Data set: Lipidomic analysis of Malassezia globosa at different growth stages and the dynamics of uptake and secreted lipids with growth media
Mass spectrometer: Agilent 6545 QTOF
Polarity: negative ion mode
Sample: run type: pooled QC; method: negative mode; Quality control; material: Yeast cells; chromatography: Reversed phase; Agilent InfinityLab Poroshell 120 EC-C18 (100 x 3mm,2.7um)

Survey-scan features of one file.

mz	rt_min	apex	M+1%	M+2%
851.450	0.68	1.2e3	58	-
1249.667	0.68	1.2e3	-	-
769.880	0.68	1.1e3	-	-
636.872	0.68	1.0e3	57	-
115.921	0.68	1.0e3	-	-
708.912	0.69	2.5e3	43	48
1441.802	0.69	2.2e3	85	42
634.930	0.69	2.0e3	48	43
274.971	0.69	2.0e3	-	-
648.855	0.69	1.6e3	37	33
631.319	0.69	1.5e3	-	-
1293.691	0.69	1.4e3	-	-
768.879	0.69	1.4e3	-	-
182.989	0.69	1.3e3	-	-
1205.639	0.69	1.2e3	58	-
1161.615	0.69	1.1e3	54	-
1145.617	0.69	1.1e3	-	-
218.932	0.69	1.1e3	-	-
182.979	0.69	2.5e3	-	-
754.863	0.69	1.9e3	54	45
742.879	0.69	1.5e3	55	63
648.946	0.69	1.5e3	46	-
662.870	0.69	1.4e3	59	44
622.946	0.69	1.3e3	-	-
957.514	0.69	1.3e3	71	-
895.478	0.69	1.2e3	-	-
719.373	0.70	2.0e3	48	-
487.307	0.70	1.3e3	-	-
620.915	0.70	1.0e3	-	-
288.987	0.70	2.9e3	-	-
807.424	0.70	1.9e3	-	-
348.954	0.70	1.8e3	-	-
675.346	0.70	1.7e3	-	-
311.170	0.70	1.6e3	-	-
116.025	0.70	1.5e3	-	-
199.023	0.70	1.5e3	-	-
109.041	0.70	1.4e3	-	-
184.042	0.70	1.1e3	-	-
763.398	0.71	2.2e3	41	-
325.186	0.71	2.2e3	-	-
334.939	0.71	1.5e3	-	-
157.013	0.71	1.5e3	-	-
223.799	0.71	1.2e3	-	-
168.963	0.71	1.2e3	-	-
957.969	0.71	1.1e3	-	-
293.178	0.71	1.1e3	-	-
218.072	0.71	2.7e3	-	-
131.035	0.71	1.9e3	-	-
303.089	0.71	1.7e3	-	-
311.107	0.71	1.0e3	-	-
327.049	0.72	1.5e3	-	-
287.055	0.72	1.3e3	-	-
345.099	0.72	1.3e3	-	-
283.012	0.72	1.2e3	-	-
217.089	0.72	1.2e3	-	-
247.063	0.73	2.5e3	-	-
230.109	0.73	2.0e3	-	-
404.140	0.73	1.9e3	-	-
230.072	0.73	1.8e3	-	-
433.132	0.73	1.8e3	-	-
114.025	0.73	1.7e3	-	-
258.065	0.73	1.7e3	-	-
175.041	0.73	1.4e3	-	-
466.998	0.73	1.2e3	-	-
213.056	0.73	1.2e3	-	-
211.053	0.73	1.2e3	-	-
375.006	0.73	1.1e3	-	-
217.033	0.73	2.3e3	-	-
259.101	0.73	2.1e3	-	-
113.042	0.73	2.0e3	-	-
147.045	0.73	1.8e3	-	-
292.088	0.73	1.5e3	-	-
188.042	0.73	1.2e3	-	-
216.056	0.73	1.1e3	-	-
261.078	0.73	1.1e3	-	-
119.050	0.74	2.0e3	-	-
187.040	0.74	1.7e3	-	-
205.050	0.74	1.6e3	-	-
186.044	0.74	1.6e3	-	-
231.048	0.74	1.6e3	-	-
161.044	0.74	1.5e3	-	-
157.068	0.74	1.5e3	-	-
206.050	0.74	1.4e3	-	-
159.028	0.74	1.3e3	-	-
234.047	0.74	1.1e3	-	-
130.017	0.74	3.1e3	-	-
205.013	0.74	2.5e3	-	-
232.047	0.74	2.1e3	-	-
233.045	0.74	2.1e3	-	-
305.049	0.74	1.7e3	-	-
163.040	0.74	1.5e3	-	-
219.031	0.74	1.5e3	-	-
304.052	0.74	1.5e3	-	-
258.046	0.74	1.4e3	-	-
235.042	0.74	1.3e3	-	-
207.046	0.74	1.2e3	-	-
202.020	0.74	1.1e3	-	-
105.017	0.74	1.0e3	-	-
193.051	0.74	1.0e3	-	-
132.013	0.75	2.4e3	-	-
